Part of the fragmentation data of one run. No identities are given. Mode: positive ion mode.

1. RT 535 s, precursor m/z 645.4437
645.446 | 100% / 233.076 | 45% / 333.174 | 13% / 361.199 | 11% / 643.451 | 11% / 234.075 | 10% / 389.228 | 10% / 187.148 | 9% / 345.203 | 8% / 163.158 | 8% / 222.104 | 7% / 364.259 | 7% / 211.096 | 7% / 157.109 | 7% / 253.174 | 6% / 194.002 | 6% / 609.415 | 6% / 119.092 | 6% / 451.214 | 6% / 371.220 | 6% / 594.884 | 6% / 252.873 | 6% / 269.221 | 6% / 334.171 | 6% / 642.547 | 6% / 333.209 | 6% / 642.416 | 6% / 643.218 | 6% / 131.085 | 6% / 235.088 | 6% / 283.157 | 6% / 346.205 | 6% / 621.729 | 6% / 313.122 | 5% / 371.151 | 5% / 408.438 | 5%

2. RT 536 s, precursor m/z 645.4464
645.456 | 100% / 233.075 | 63% / 389.234 | 20% / 333.170 | 14% / 643.473 | 14% / 390.226 | 12% / 643.518 | 11% / 387.219 | 11% / 552.824 | 10% / 131.090 | 10% / 61.944 | 9% / 146.950 | 9% / 211.098 | 9% / 491.313 | 9% / 185.070 | 8% / 303.172 | 8% / 142.973 | 8% / 149.103 | 8% / 291.210 | 8% / 305.144 | 8% / 642.790 | 8% / 145.100 | 8% / 222.240 | 8% / 236.242 | 8% / 515.290 | 8% / 543.397 | 8% / 170.062 | 7% / 237.111 | 7% / 387.257 | 7% / 607.880 | 7% / 144.095 | 7% / 320.865 | 7% / 575.819 | 7% / 361.202 | 7% / 361.247 | 7% / 121.101 | 7%

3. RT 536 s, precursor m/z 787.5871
787.586 | 100% / 785.546 | 47% / 501.276 | 23% / 531.367 | 22% / 503.298 | 20% / 718.617 | 19% / 504.284 | 13% / 413.259 | 12% / 768.529 | 12% / 265.964 | 12% / 574.436 | 12% / 784.525 | 11% / 681.802 | 11% / 764.856 | 11% / 505.292 | 11% / 532.288 | 11% / 335.235 | 11% / 339.171 | 11% / 756.017 | 11% / 503.018 | 11% / 225.164 | 10% / 545.400 | 10% / 158.959 | 10% / 208.052 | 10% / 211.101 | 10% / 294.948 | 10% / 649.475 | 10% / 739.481 | 10% / 178.903 | 10% / 348.173 | 10% / 697.221 | 10% / 753.580 | 10% / 783.544 | 10% / 275.127 | 9% / 629.457 | 9% / 699.975 | 9%

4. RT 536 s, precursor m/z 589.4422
305.173 | 100% / 306.176 | 33% / 586.902 | 33% / 589.448 | 29% / 587.473 | 16% / 587.547 | 15% / 158.971 | 14% / 280.154 | 14% / 302.188 | 13% / 253.127 | 13% / 301.238 | 13% / 565.388 | 13% / 184.889 | 13% / 334.212 | 13% / 333.210 | 13% / 119.090 | 12% / 191.067 | 12% / 522.479 | 12% / 568.484 | 11% / 284.983 | 11% / 291.173 | 11% / 348.184 | 11% / 564.891 | 11% / 198.081 | 11% / 347.224 | 11% / 133.101 | 10% / 216.919 | 10% / 257.141 | 10% / 303.186 | 10% / 404.401 | 10% / 475.339 | 10% / 233.113 | 10% / 303.150 | 10% / 365.127 | 10% / 249.159 | 10% / 536.618 | 10%

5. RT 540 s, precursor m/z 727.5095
727.512 | 100% / 685.440 | 17% / 725.504 | 10% / 723.577 | 9% / 593.461 | 7% / 725.994 | 7% / 158.963 | 7% / 546.533 | 7% / 725.143 | 6% / 686.429 | 5% / 725.310 | 5% / 725.840 | 5% / 724.775 | 5% / 725.660 | 5% / 698.988 | 4% / 725.597 | 4% / 698.489 | 4% / 427.194 | 4% / 657.479 | 4% / 642.728 | 4% / 723.515 | 4% / 658.453 | 4% / 217.198 | 4% / 709.225 | 4% / 253.121 | 4% / 573.455 | 4% / 724.478 | 4% / 494.300 | 4% / 525.955 | 3% / 654.472 | 3% / 675.708 | 3% / 686.825 | 3%

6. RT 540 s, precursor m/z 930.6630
930.666 | 100% / 927.684 | 31% / 226.952 | 24% / 928.659 | 19% / 928.583 | 16% / 362.919 | 15% / 158.966 | 15% / 566.895 | 14% / 928.199 | 13% / 226.986 | 12% / 221.756 | 12% / 233.069 | 11% / 350.963 | 11% / 351.090 | 11% / 365.129 | 11% / 875.549 | 11% / 305.246 | 11% / 323.959 | 11% / 687.505 | 11% / 207.099 | 10% / 227.948 | 10% / 342.249 | 10% / 702.865 | 10% / 899.845 | 10% / 119.876 | 10% / 417.224 | 10% / 488.887 | 10% / 791.284 | 10% / 808.635 | 10% / 864.656 | 10% / 905.616 | 10% / 276.125 | 10% / 288.132 | 10% / 603.438 | 10% / 177.169 | 10% / 261.144 | 10%

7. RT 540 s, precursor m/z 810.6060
810.610 | 100% / 226.953 | 23% / 265.964 | 18% / 529.315 | 12% / 728.516 | 11% / 555.358 | 11% / 745.852 | 10% / 808.890 | 10% / 105.067 | 9% / 250.194 | 9% / 807.548 | 9% / 807.599 | 9% / 673.435 | 9% / 739.523 | 9% / 808.223 | 8% / 575.016 | 8% / 427.305 | 8% / 501.385 | 8% / 233.121 | 8% / 232.144 | 8% / 727.507 | 8% / 778.532 | 8% / 784.174 | 8% / 392.098 | 8% / 430.946 | 8% / 439.805 | 8% / 158.966 | 7% / 198.010 | 7% / 501.265 | 7% / 657.449 | 7% / 491.906 | 7% / 647.283 | 7% / 720.535 | 7% / 755.671 | 7% / 768.665 | 7% / 809.044 | 7%

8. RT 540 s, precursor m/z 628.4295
628.437 | 100% / 626.489 | 13% / 626.528 | 10% / 624.937 | 10% / 625.444 | 9% / 226.948 | 9% / 609.370 | 9% / 623.698 | 8% / 197.979 | 8% / 626.440 | 8% / 149.094 | 8% / 626.831 | 7% / 143.102 | 7% / 545.386 | 7% / 592.402 | 7% / 347.244 | 7% / 129.991 | 7% / 273.097 | 7% / 152.081 | 7% / 443.465 | 7% / 561.412 | 7% / 123.862 | 7% / 625.060 | 7% / 289.137 | 6% / 195.093 | 6% / 609.522 | 6% / 150.943 | 6% / 311.307 | 6% / 401.940 | 6% / 335.185 | 6% / 551.617 | 6% / 625.936 | 6%

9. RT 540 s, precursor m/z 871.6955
226.953 | 100% / 869.604 | 63% / 566.884 | 63% / 869.655 | 58% / 430.913 | 57% / 868.624 | 41% / 587.360 | 35% / 605.934 | 35% / 812.377 | 34% / 265.964 | 33% / 869.059 | 31% / 813.381 | 30% / 144.072 | 27% / 362.923 | 26% / 868.709 | 25% / 870.123 | 25% / 158.962 | 24% / 498.909 | 24% / 867.729 | 24% / 505.374 | 24% / 254.274 | 23% / 836.236 | 23% / 401.938 | 23% / 712.471 | 23% / 749.572 | 23% / 867.656 | 23% / 411.012 | 22% / 508.988 | 22% / 256.974 | 22% / 327.038 | 22% / 527.411 | 22% / 673.901 | 22% / 686.987 | 22%

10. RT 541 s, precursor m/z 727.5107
727.509 | 100% / 685.440 | 6% / 686.436 | 6% / 725.996 | 5% / 725.498 | 4% / 158.960 | 4% / 724.571 | 4% / 723.584 | 4% / 725.575 | 4% / 707.163 | 4% / 706.474 | 4% / 724.144 | 4% / 706.150 | 3% / 659.469 | 3% / 706.811 | 3% / 418.227 | 3% / 724.489 | 3% / 415.217 | 3% / 717.959 | 3% / 197.973 | 2% / 725.681 | 2% / 362.932 | 2% / 725.131 | 2% / 661.480 | 2% / 262.208 | 2% / 724.710 | 2% / 725.018 | 2% / 471.266 | 2% / 618.450 | 2% / 667.796 | 2% / 709.501 | 2% / 108.084 | 2% / 708.776 | 2% / 574.362 | 2% / 705.803 | 2% / 241.011 | 2%

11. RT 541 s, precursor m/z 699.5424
699.541 | 100% / 226.952 | 22% / 158.961 | 20% / 391.249 | 9% / 417.233 | 7% / 415.217 | 5% / 697.530 | 5% / 90.987 | 5% / 294.944 | 5% / 569.360 | 5% / 532.831 | 4% / 217.078 | 4% / 361.263 | 4% / 90.973 | 4% / 159.966 | 4% / 149.104 | 4% / 629.292 | 4% / 418.264 | 4% / 396.461 | 4% / 582.785 | 4% / 693.260 | 4% / 99.044 | 3% / 189.069 | 3% / 444.259 | 3% / 668.443 | 3% / 696.967 | 3% / 414.960 | 3% / 243.068 | 3% / 245.159 | 3% / 330.241 | 3% / 401.229 | 3% / 415.292 | 3% / 173.129 | 3%

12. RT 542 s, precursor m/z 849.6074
849.603 | 100% / 847.643 | 35% / 782.593 | 21% / 158.967 | 18% / 265.972 | 18% / 779.578 | 18% / 645.453 | 18% / 826.231 | 17% / 846.706 | 17% / 780.560 | 16% / 782.537 | 16% / 847.595 | 15% / 846.611 | 14% / 818.032 | 14% / 129.987 | 13% / 199.024 | 13% / 366.163 | 13% / 809.760 | 13% / 226.957 | 13% / 401.943 | 13% / 822.873 | 13% / 847.037 | 13% / 740.447 | 13% / 197.087 | 12% / 365.205 | 12% / 564.105 | 12% / 758.177 | 12% / 845.630 | 12% / 56.031 | 12% / 316.189 | 12% / 802.088 | 12% / 134.104 | 12% / 175.168 | 12% / 334.945 | 12% / 415.288 | 12% / 577.899 | 12%

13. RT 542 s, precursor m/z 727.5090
727.507 | 100% / 725.555 | 4% / 685.432 | 3% / 226.954 | 2% / 725.992 | 2% / 417.225 | 2% / 725.488 | 2% / 158.967 | 2% / 724.563 | 2% / 659.468 | 2% / 686.432 | 2% / 723.987 | 2% / 707.147 | 2% / 724.136 | 1% / 725.645 | 1% / 706.799 | 1% / 724.261 | 1% / 706.138 | 1% / 701.845 | 1% / 724.994 | 1% / 293.138 | 1% / 705.792 | 1% / 362.924 | 1% / 474.928 | 1% / 694.491 | 1% / 711.514 | 1% / 199.987 | 1% / 688.492 | 1% / 704.444 | 1% / 705.834 | 1% / 724.755 | 1% / 684.568 | 1% / 723.826 | 1%

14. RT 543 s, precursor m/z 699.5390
699.538 | 100% / 226.952 | 28% / 417.226 | 16% / 158.964 | 16% / 265.966 | 11% / 419.228 | 9% / 415.201 | 8% / 668.966 | 8% / 696.708 | 7% / 151.960 | 6% / 418.222 | 6% / 695.742 | 6% / 401.227 | 6% / 561.881 | 6% / 456.753 | 6% / 563.376 | 6% / 362.927 | 6% / 402.232 | 6% / 557.375 | 6% / 90.975 | 6% / 384.975 | 6% / 194.152 | 6% / 680.843 | 5% / 684.953 | 5% / 221.918 | 5% / 260.190 | 5% / 302.188 | 5% / 345.201 | 5% / 223.107 | 5% / 417.300 | 5% / 213.965 | 5% / 216.913 | 5% / 696.664 | 5% / 321.232 | 5% / 603.296 | 5% / 636.515 | 5%

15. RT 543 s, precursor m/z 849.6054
849.596 | 100% / 847.635 | 49% / 265.957 | 48% / 847.586 | 36% / 847.596 | 34% / 846.561 | 24% / 804.572 | 22% / 226.953 | 21% / 437.829 | 21% / 846.621 | 20% / 779.562 | 19% / 802.098 | 19% / 129.986 | 18% / 219.062 | 18% / 828.857 | 17% / 561.367 | 16% / 827.407 | 16% / 715.083 | 16% / 796.566 | 16% / 171.114 | 15% / 367.175 | 15% / 392.211 | 15% / 659.945 | 15% / 845.621 | 15% / 338.195 | 15% / 381.246 | 15% / 845.222 | 15% / 158.963 | 14% / 591.350 | 14% / 215.904 | 14% / 791.187 | 14% / 812.324 | 14% / 415.235 | 14% / 562.169 | 14% / 648.456 | 14% / 763.480 | 14%

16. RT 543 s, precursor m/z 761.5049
727.507 | 100% / 728.010 | 83% / 728.506 | 46% / 759.551 | 29% / 757.580 | 23% / 758.580 | 20% / 757.541 | 19% / 758.550 | 17% / 729.011 | 16% / 758.648 | 16% / 226.954 | 13% / 759.982 | 13% / 729.502 | 10% / 729.223 | 10% / 740.505 | 10% / 430.912 | 10% / 534.875 | 10% / 130.011 | 9% / 474.283 | 9% / 728.149 | 9% / 712.220 | 9% / 720.736 | 9% / 713.494 | 9% / 637.082 | 8% / 735.799 | 8% / 729.566 | 8% / 129.052 | 8% / 718.991 | 8% / 755.668 | 8% / 352.936 | 8% / 447.316 | 8% / 633.864 | 8% / 719.498 | 8% / 415.304 | 7% / 724.960 | 7% / 491.036 | 7%

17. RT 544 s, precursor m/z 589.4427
589.447 | 100% / 587.419 | 29% / 280.773 | 16% / 105.070 | 16% / 546.447 | 15% / 255.159 | 14% / 504.362 | 14% / 320.968 | 14% / 587.554 | 14% / 587.791 | 14% / 214.114 | 13% / 313.270 | 13% / 389.254 | 13% / 587.844 | 12% / 347.224 | 12% / 436.286 | 12% / 586.399 | 12% / 215.031 | 12% / 263.091 | 12% / 344.292 | 12% / 427.262 | 12% / 505.340 | 12% / 252.881 | 11% / 158.959 | 11% / 181.085 | 11% / 318.178 | 11% / 331.213 | 11% / 447.295 | 11% / 491.133 | 11% / 549.398 | 11% / 570.449 | 10% / 571.385 | 10% / 333.205 | 10% / 334.205 | 10%

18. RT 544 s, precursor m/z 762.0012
727.507 | 100% / 728.010 | 55% / 728.513 | 31% / 759.551 | 23% / 759.542 | 20% / 759.577 | 15% / 184.076 | 11% / 729.013 | 11% / 758.584 | 10% / 726.477 | 8% / 728.576 | 8% / 735.491 | 8% / 716.763 | 7% / 743.711 | 7% / 726.993 | 7% / 409.194 | 7% / 158.964 | 7% / 758.484 | 7% / 409.275 | 7% / 620.427 | 6% / 353.076 | 6% / 447.265 | 6% / 645.602 | 6% / 743.479 | 6% / 760.184 | 6% / 109.087 | 6% / 495.169 | 6% / 738.492 | 6% / 151.067 | 6% / 226.126 | 6% / 674.165 | 6% / 745.090 | 6% / 641.521 | 6% / 741.836 | 6% / 759.413 | 6% / 692.541 | 6%

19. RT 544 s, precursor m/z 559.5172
559.519 | 100% / 557.440 | 23% / 121.100 | 12% / 273.155 | 12% / 282.281 | 11% / 217.086 | 10% / 248.087 | 10% / 276.197 | 10% / 197.978 | 10% / 277.202 | 10% / 281.303 | 10% / 119.090 | 9% / 216.928 | 9% / 233.117 | 9% / 384.397 | 9% / 275.170 | 9% / 378.312 | 9% / 196.122 | 9% / 216.966 | 9% / 277.171 | 9% / 525.196 | 9% / 235.134 | 8% / 271.265 | 8% / 301.190 | 8% / 184.884 | 8% / 427.656 | 8% / 107.962 | 8% / 227.900 | 8% / 417.234 | 8% / 522.343 | 8% / 264.156 | 7% / 432.324 | 7% / 475.392 | 7% / 333.192 | 7% / 367.118 | 7% / 357.241 | 7%

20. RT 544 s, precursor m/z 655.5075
655.508 | 100% / 226.943 | 11% / 653.508 | 11% / 589.444 | 10% / 338.125 | 8% / 545.369 | 8% / 473.802 | 8% / 651.451 | 8% / 385.232 | 8% / 401.269 | 8% / 399.216 | 7% / 456.276 | 7% / 305.217 | 7% / 401.226 | 7% / 215.092 | 7% / 265.982 | 7% / 631.417 | 7% / 129.982 | 7% / 502.131 | 7% / 540.856 | 7% / 653.381 | 7% / 263.133 | 7% / 197.081 | 7% / 427.356 | 7% / 576.072 | 7% / 609.421 | 7% / 652.512 | 7% / 389.243 | 6% / 412.253 | 6% / 345.214 | 6% / 520.413 | 6% / 609.514 | 6%

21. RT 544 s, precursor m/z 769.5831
769.576 | 100% / 226.950 | 93% / 430.917 | 53% / 767.599 | 32% / 362.920 | 31% / 566.890 | 26% / 498.897 | 23% / 767.556 | 23% / 294.942 | 22% / 485.298 | 21% / 634.873 | 20% / 745.504 | 19% / 197.972 | 18% / 265.962 | 18% / 765.534 | 16% / 734.499 | 16% / 752.238 | 15% / 362.961 | 15% / 158.965 | 14% / 727.188 | 14% / 317.150 | 14% / 441.402 | 13% / 766.550 | 13% / 767.057 | 13% / 738.525 | 12% / 755.258 | 12% / 458.003 | 12% / 749.841 | 12% / 213.009 | 12% / 737.984 | 12% / 431.931 | 11% / 749.492 | 11% / 399.180 | 11% / 524.914 | 11% / 638.849 | 11% / 728.008 | 11%

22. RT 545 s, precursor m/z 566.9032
226.949 | 100% / 158.964 | 43% / 362.925 | 33% / 564.404 | 30% / 553.124 | 18% / 563.432 | 16% / 294.943 | 15% / 216.822 | 12% / 564.339 | 11% / 529.392 | 10% / 230.978 | 10% / 260.093 | 10% / 565.374 | 10% / 564.891 | 9% / 498.902 | 9% / 295.020 | 9% / 430.901 | 9% / 479.820 | 9% / 536.384 | 9% / 120.986 | 8% / 337.094 | 8% / 367.171 | 8% / 481.267 | 8% / 266.956 | 8% / 335.104 | 8% / 564.722 | 8% / 225.221 | 8% / 430.952 | 8% / 563.848 | 8% / 357.165 | 8% / 524.267 | 8%

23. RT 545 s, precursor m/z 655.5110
655.510 | 100% / 653.437 | 5% / 184.881 | 5% / 265.960 | 4% / 226.946 | 4% / 361.282 | 4% / 65.909 | 4% / 373.247 | 3% / 362.947 | 3% / 653.087 | 3% / 486.828 | 3% / 369.247 | 3% / 171.060 | 3% / 624.414 | 3% / 375.212 | 3% / 375.259 | 3% / 428.303 | 3% / 455.330 | 3% / 120.855 | 3% / 301.215 | 3% / 347.069 | 3% / 355.147 | 3% / 181.946 | 3% / 225.108 | 3% / 246.149 | 3% / 373.209 | 3% / 652.942 | 3% / 294.935 | 3% / 343.282 | 3% / 107.966 | 3% / 241.112 | 3% / 379.319 | 3% / 625.909 | 3% / 653.516 | 3% / 399.268 | 3% / 497.145 | 3%

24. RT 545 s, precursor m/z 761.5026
728.009 | 100% / 727.509 | 83% / 728.506 | 50% / 729.012 | 27% / 759.542 | 15% / 226.953 | 13% / 757.566 | 10% / 759.076 | 8% / 758.577 | 8% / 727.819 | 7% / 742.769 | 6% / 265.966 | 6% / 365.130 | 6% / 759.028 | 5% / 726.406 | 5% / 758.040 | 5% / 321.254 | 5% / 757.895 | 5% / 229.151 | 5% / 235.131 | 5% / 684.948 | 5% / 322.188 | 5% / 352.890 | 5% / 247.023 | 5% / 448.284 | 5% / 730.034 | 5% / 741.723 | 5% / 742.980 | 5% / 211.096 | 5% / 738.493 | 5% / 740.348 | 5% / 759.845 | 5% / 530.932 | 5% / 556.084 | 5% / 135.077 | 4% / 479.272 | 4%

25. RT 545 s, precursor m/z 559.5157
559.516 | 100% / 277.186 | 18% / 149.018 | 14% / 430.293 | 14% / 376.968 | 13% / 263.194 | 13% / 214.210 | 12% / 233.116 | 12% / 381.887 | 12% / 217.072 | 12% / 301.190 | 11% / 346.288 | 11% / 557.397 | 11% / 557.506 | 11% / 353.223 | 11% / 158.967 | 10% / 200.961 | 10% / 335.119 | 10% / 265.960 | 9% / 410.366 | 9% / 226.946 | 9% / 518.342 | 9% / 216.922 | 8% / 273.152 | 8% / 481.516 | 8% / 553.892 | 8% / 498.947 | 8% / 532.353 | 8% / 233.035 | 7% / 348.181 | 7% / 386.995 | 7% / 277.229 | 7% / 357.230 | 7% / 537.421 | 7%

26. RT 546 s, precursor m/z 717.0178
226.952 | 100% / 713.562 | 81% / 173.156 | 62% / 713.516 | 60% / 714.542 | 59% / 214.154 | 57% / 714.470 | 42% / 397.277 | 41% / 713.628 | 39% / 715.026 | 36% / 575.417 | 33% / 445.313 | 31% / 429.287 | 29% / 681.959 | 29% / 577.678 | 28% / 176.061 | 26% / 371.246 | 25% / 447.903 | 24% / 297.163 | 24% / 401.980 | 24% / 188.984 | 23% / 686.276 | 23% / 693.709 | 22% / 135.003 | 22% / 717.019 | 22% / 267.167 | 21% / 349.254 | 21% / 82.980 | 21% / 129.990 | 21% / 619.448 | 21% / 708.854 | 21% / 369.263 | 21% / 243.185 | 20% / 671.731 | 20%

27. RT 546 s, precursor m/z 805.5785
805.578 | 100% / 803.583 | 49% / 226.953 | 44% / 430.916 | 42% / 802.604 | 37% / 265.964 | 31% / 803.083 | 31% / 801.603 | 30% / 802.094 | 24% / 802.889 | 22% / 158.963 | 20% / 469.919 | 19% / 362.925 | 19% / 401.935 | 17% / 129.995 | 17% / 579.352 | 16% / 673.887 | 16% / 712.485 | 16% / 745.182 | 15% / 759.461 | 15% / 801.546 | 15% / 279.196 | 14% / 323.167 | 14% / 294.945 | 14% / 226.991 | 14% / 632.433 | 14% / 786.758 | 14% / 802.252 | 13% / 607.181 | 13% / 721.526 | 12% / 740.494 | 12% / 755.270 | 12% / 771.543 | 12% / 728.506 | 12% / 774.525 | 12% / 796.560 | 12%

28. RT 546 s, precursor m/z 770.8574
226.951 | 100% / 158.964 | 43% / 362.926 | 42% / 767.595 | 32% / 767.560 | 31% / 129.991 | 31% / 745.512 | 29% / 261.150 | 27% / 489.280 | 27% / 485.282 | 26% / 727.513 | 25% / 745.180 | 25% / 486.291 | 23% / 728.014 | 23% / 744.836 | 22% / 719.487 | 21% / 348.192 | 20% / 768.638 | 20% / 469.294 | 20% / 744.539 | 20% / 768.076 | 20% / 265.965 | 19% / 302.126 | 19% / 724.125 | 19% / 226.901 | 19% / 452.983 | 19% / 514.313 | 18% / 707.585 | 18% / 748.835 | 18% / 275.857 | 18% / 363.232 | 18% / 515.306 | 18% / 631.445 | 18% / 169.084 | 17% / 273.176 | 17% / 660.983 | 17%

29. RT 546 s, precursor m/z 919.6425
919.644 | 100% / 226.952 | 38% / 917.687 | 28% / 265.962 | 23% / 916.666 | 19% / 810.606 | 17% / 243.940 | 16% / 917.603 | 16% / 890.170 | 15% / 223.925 | 15% / 283.218 | 14% / 916.619 | 14% / 852.609 | 13% / 565.994 | 13% / 362.223 | 13% / 351.186 | 12% / 237.972 | 12% / 889.658 | 12% / 227.927 | 12% / 279.160 | 12% / 349.202 | 12% / 225.854 | 11% / 341.946 | 11% / 558.291 | 11% / 861.645 | 11% / 198.093 | 11% / 248.103 | 11% / 327.237 | 11% / 348.270 | 11% / 663.254 | 11% / 283.958 | 11% / 331.992 | 11% / 363.310 | 11% / 748.051 | 11% / 917.351 | 11% / 158.962 | 10%

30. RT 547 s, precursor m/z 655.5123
655.515 | 100% / 226.953 | 9% / 403.255 | 5% / 345.204 | 5% / 653.450 | 4% / 477.919 | 4% / 352.902 | 4% / 237.788 | 4% / 652.491 | 4% / 211.130 | 4% / 653.779 | 4% / 121.093 | 3% / 362.928 | 3% / 350.031 | 3% / 486.319 | 3% / 613.483 | 3% / 613.631 | 3% / 624.938 | 3% / 483.298 | 3% / 226.105 | 3% / 249.114 | 3% / 353.328 | 3% / 586.496 | 3% / 598.957 | 3% / 129.984 | 3% / 265.963 | 3% / 293.135 | 3% / 338.106 | 3% / 347.213 | 3% / 269.173 | 3% / 385.896 | 3% / 589.427 | 3% / 622.207 | 3% / 488.325 | 3% / 504.291 | 3% / 549.287 | 3%

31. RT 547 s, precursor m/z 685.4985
401.231 | 100% / 685.503 | 70% / 402.238 | 50% / 431.285 | 33% / 682.528 | 33% / 683.506 | 29% / 226.951 | 25% / 683.478 | 23% / 427.309 | 22% / 327.072 | 21% / 666.787 | 21% / 683.551 | 21% / 371.237 | 19% / 602.412 | 19% / 454.300 | 18% / 681.543 | 18% / 239.970 | 18% / 403.259 | 18% / 618.438 | 17% / 667.784 | 17% / 682.452 | 17% / 179.076 | 17% / 301.218 | 17% / 362.941 | 17% / 129.989 | 16% / 544.390 | 16% / 682.978 | 16% / 373.243 | 16% / 158.959 | 15% / 268.968 | 15% / 311.295 | 15% / 575.395 | 15% / 597.124 | 15% / 619.522 | 15% / 683.450 | 15% / 233.083 | 15%

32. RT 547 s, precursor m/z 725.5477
723.524 | 100% / 706.827 | 75% / 417.224 | 63% / 563.376 | 63% / 685.427 | 63% / 155.061 | 61% / 723.594 | 60% / 686.454 | 59% / 706.161 | 57% / 213.108 | 57% / 656.465 | 57% / 158.964 | 54% / 723.696 | 51% / 721.568 | 49% / 690.382 | 43% / 698.704 | 43% / 719.631 | 42%

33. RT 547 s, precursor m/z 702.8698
226.952 | 100% / 362.924 | 39% / 158.965 | 31% / 633.512 | 25% / 430.913 | 25% / 699.489 | 19% / 699.994 | 18% / 365.135 | 17% / 700.522 | 17% / 419.238 | 14% / 417.225 | 14% / 698.987 | 13% / 347.218 | 12% / 699.614 | 11% / 498.914 | 11% / 686.812 | 10% / 303.230 | 10% / 365.288 | 10% / 160.966 | 10% / 633.433 | 9% / 670.446 | 9% / 400.946 | 9% / 628.089 | 9% / 701.050 | 9% / 173.157 | 9% / 307.138 | 9% / 624.322 | 9% / 697.464 | 9% / 265.967 | 8% / 267.154 | 8% / 336.281 | 8% / 668.450 | 8%

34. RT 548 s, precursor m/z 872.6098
872.607 | 100% / 226.952 | 44% / 870.593 | 18% / 430.910 | 15% / 362.925 | 15% / 559.510 | 14% / 870.920 | 14% / 869.682 | 13% / 869.617 | 13% / 869.494 | 12% / 265.967 | 11% / 469.928 | 11% / 809.050 | 11% / 380.756 | 10% / 861.042 | 9% / 361.224 | 9% / 741.483 | 9% / 605.888 | 9% / 264.140 | 8% / 285.000 | 8% / 560.516 | 8% / 825.550 | 8% / 843.551 | 8% / 115.075 | 8% / 854.881 | 8% / 869.283 | 8% / 129.991 | 8% / 401.935 | 8% / 831.873 | 8% / 496.829 | 8% / 789.028 | 8% / 851.226 | 8% / 854.089 | 8% / 847.216 | 7% / 855.444 | 7%

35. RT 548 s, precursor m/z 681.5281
681.529 | 100% / 401.229 | 21% / 267.119 | 15% / 399.197 | 15% / 678.602 | 14% / 679.543 | 13% / 365.131 | 12% / 648.935 | 12% / 402.235 | 12% / 123.082 | 10% / 659.484 | 10% / 666.555 | 10% / 199.096 | 9% / 161.022 | 9% / 373.212 | 9% / 355.210 | 8% / 302.261 | 8% / 271.052 | 8% / 599.467 | 8% / 637.924 | 8% / 233.113 | 8% / 397.295 | 8% / 443.363 | 8% / 200.949 | 8% / 214.973 | 7% / 429.290 | 7% / 662.132 | 7% / 188.110 | 7% / 317.129 | 7% / 489.789 | 7% / 644.465 | 7% / 648.422 | 7% / 164.918 | 7% / 385.200 | 7%

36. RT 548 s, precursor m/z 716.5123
226.953 | 100% / 713.541 | 84% / 714.540 | 70% / 173.154 | 66% / 214.161 | 61% / 231.196 | 50% / 404.321 | 47% / 712.476 | 47% / 369.262 | 47% / 403.213 | 42% / 397.270 | 40% / 174.164 | 38% / 712.992 | 38% / 419.202 | 36% / 377.098 | 34% / 432.039 | 33% / 684.723 | 33% / 427.216 | 32% / 692.802 | 32% / 703.726 | 32% / 185.131 | 30% / 387.965 | 30% / 696.476 | 30% / 172.188 | 29% / 215.159 | 28% / 681.979 | 28% / 385.173 | 28% / 659.485 | 28% / 703.209 | 28% / 714.805 | 28% / 260.260 | 27% / 325.189 | 27% / 403.265 | 27% / 696.140 | 27% / 156.146 | 27% / 362.931 | 27%

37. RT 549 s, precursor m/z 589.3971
589.404 | 100% / 587.422 | 26% / 226.952 | 23% / 586.413 | 16% / 587.539 | 14% / 528.176 | 12% / 558.401 | 12% / 571.376 | 11% / 521.425 | 11% / 462.251 | 11% / 279.159 | 10% / 543.147 | 10% / 89.034 | 10% / 247.179 | 10% / 585.912 | 10% / 421.077 | 10% / 456.017 | 10% / 158.961 | 9% / 343.971 | 9% / 213.009 | 9% / 282.281 | 9% / 151.147 | 8% / 205.106 | 8% / 265.957 | 8% / 275.152 | 8% / 522.429 | 8% / 554.331 | 8% / 250.161 | 8% / 262.101 | 8% / 519.120 | 8%

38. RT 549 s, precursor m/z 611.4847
611.484 | 100% / 609.417 | 6% / 609.746 | 5% / 484.860 | 5% / 590.079 | 5% / 155.065 | 4% / 283.094 | 4% / 609.499 | 4% / 589.402 | 4% / 302.956 | 4% / 283.204 | 4% / 329.215 | 4% / 341.317 | 4% / 381.292 | 4% / 421.768 | 4% / 209.072 | 4% / 464.679 | 4% / 590.741 | 4% / 609.457 | 4% / 595.696 | 4% / 205.040 | 4% / 441.690 | 4% / 608.435 | 4% / 265.953 | 3% / 304.981 | 3% / 577.854 | 3% / 609.947 | 3% / 125.024 | 3% / 231.822 | 3% / 272.108 | 3% / 415.320 | 3% / 255.232 | 3% / 270.993 | 3% / 303.152 | 3% / 337.120 | 3% / 478.071 | 3%

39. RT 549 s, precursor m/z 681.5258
681.530 | 100% / 401.228 | 32% / 679.542 | 12% / 429.270 | 9% / 337.109 | 9% / 427.303 | 9% / 471.297 | 9% / 365.133 | 8% / 399.209 | 8% / 679.354 | 7% / 352.827 | 6% / 679.304 | 6% / 349.708 | 6% / 504.344 | 6% / 293.929 | 6% / 109.099 | 6% / 217.074 | 6% / 215.093 | 6% / 399.268 | 6% / 407.278 | 6% / 678.475 | 6% / 413.258 | 6% / 426.210 | 6% / 679.992 | 6% / 110.884 | 5% / 370.130 | 5% / 679.421 | 5% / 227.957 | 5% / 402.241 | 5% / 509.233 | 5% / 544.362 | 5% / 552.862 | 5%

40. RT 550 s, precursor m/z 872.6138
872.610 | 100% / 226.952 | 25% / 869.615 | 19% / 870.650 | 19% / 869.658 | 18% / 362.929 | 12% / 559.517 | 10% / 605.903 | 10% / 821.052 | 8% / 371.290 | 8% / 869.865 | 8% / 740.499 | 8% / 741.864 | 8% / 430.916 | 7% / 674.914 | 7% / 172.930 | 7% / 822.979 | 7% / 809.537 | 7% / 437.180 | 7% / 294.939 | 7% / 870.742 | 7% / 394.316 | 6% / 465.225 | 6% / 617.059 | 6% / 843.321 | 6% / 849.204 | 6% / 158.967 | 6% / 364.953 | 6% / 564.391 | 6% / 566.901 | 6% / 429.188 | 6% / 469.925 | 6% / 499.893 | 6%

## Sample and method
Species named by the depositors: Homo sapiens
Instrument: maXis
Preparation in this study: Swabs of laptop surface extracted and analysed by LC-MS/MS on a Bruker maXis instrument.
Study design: Swab samples were collected from a laptop surface and analysed by LC-MS/MS to profile surface chemistry.
This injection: material: laptop surface swab; setting: laptop surface
Dataset: laptop v3
Repository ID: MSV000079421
